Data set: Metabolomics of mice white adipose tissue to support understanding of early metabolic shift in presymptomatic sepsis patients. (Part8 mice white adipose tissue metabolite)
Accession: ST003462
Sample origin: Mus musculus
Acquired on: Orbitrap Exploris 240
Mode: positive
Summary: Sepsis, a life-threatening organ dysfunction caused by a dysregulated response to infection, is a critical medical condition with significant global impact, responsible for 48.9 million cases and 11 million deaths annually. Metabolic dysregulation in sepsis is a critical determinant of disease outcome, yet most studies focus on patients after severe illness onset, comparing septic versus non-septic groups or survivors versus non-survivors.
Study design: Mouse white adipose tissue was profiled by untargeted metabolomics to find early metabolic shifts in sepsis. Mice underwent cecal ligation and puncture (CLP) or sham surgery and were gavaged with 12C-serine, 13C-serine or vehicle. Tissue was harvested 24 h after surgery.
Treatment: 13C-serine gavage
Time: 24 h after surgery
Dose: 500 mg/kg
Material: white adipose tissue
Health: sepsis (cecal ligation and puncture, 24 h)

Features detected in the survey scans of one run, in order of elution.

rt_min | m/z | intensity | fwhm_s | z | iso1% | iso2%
5.75 | 641.349 | 1.8e5 | 3 | 3 | 98 | -
5.75 | 228.134 | 1.6e5 | 3 | - | - | -
5.75 | 349.154 | 1.4e5 | 3 | - | - | -
5.75 | 73.028 | 1.4e5 | 3 | - | - | -
5.75 | 343.531 | 1.3e5 | 3 | - | - | -
5.75 | 482.320 | 1.3e5 | 3 | - | - | -
5.76 | 380.193 | 1.2e6 | 3 | 2 | 47 | -
5.76 | 256.850 | 7.6e5 | 3 | 3 | 46 | -
5.76 | 373.281 | 7.0e5 | 3 | 1 | 21 | -
5.76 | 300.202 | 3.3e5 | 3 | - | - | -
5.76 | 357.747 | 2.0e5 | 3 | - | - | -
5.76 | 406.201 | 1.9e5 | 3 | - | - | -
5.76 | 283.175 | 1.7e5 | 3 | - | - | -
5.76 | 345.250 | 1.7e5 | 3 | - | - | -
5.76 | 412.735 | 1.5e5 | 3 | - | - | -
5.76 | 589.355 | 1.5e5 | 3 | 3 | 101 | -
5.77 | 494.264 | 7.9e5 | 3 | 2 | 54 | -
5.77 | 558.325 | 5.5e5 | 3 | 1 | 26 | -
5.77 | 505.256 | 4.1e5 | 3 | 2 | 45 | -
5.77 | 456.293 | 2.1e5 | 3 | - | - | -
5.77 | 293.191 | 1.9e5 | 3 | - | - | -
5.77 | 799.859 | 1.4e5 | 3 | - | - | -
5.78 | 281.150 | 9.4e5 | 3 | - | - | -
5.78 | 528.994 | 4.7e5 | 3 | 3 | 114 | -
5.78 | 664.785 | 2.7e5 | 4 | 2 | 77 | -
5.78 | 279.134 | 1.6e5 | 4 | - | - | -
5.78 | 359.241 | 1.4e5 | 4 | - | - | -
5.78 | 540.801 | 1.3e5 | 3 | - | - | -
5.79 | 595.325 | 5.8e5 | 3 | - | - | -
5.79 | 261.145 | 5.2e5 | 4 | - | - | -
5.79 | 423.224 | 3.9e5 | 3 | 1 | 35 | -
5.79 | 360.213 | 3.2e5 | 5 | - | - | -
5.79 | 292.132 | 2.5e5 | 3 | - | - | -
5.79 | 401.287 | 2.3e5 | 3 | - | - | -
5.79 | 332.182 | 1.9e5 | 2 | - | - | -
5.79 | 382.197 | 1.7e5 | 3 | - | - | -
5.79 | 799.459 | 1.3e5 | 5 | - | - | -
5.80 | 242.150 | 1.4e6 | 3 | - | - | -
5.80 | 90.055 | 1.4e6 | 3 | - | - | -
5.80 | 184.097 | 7.2e5 | 3 | - | - | -
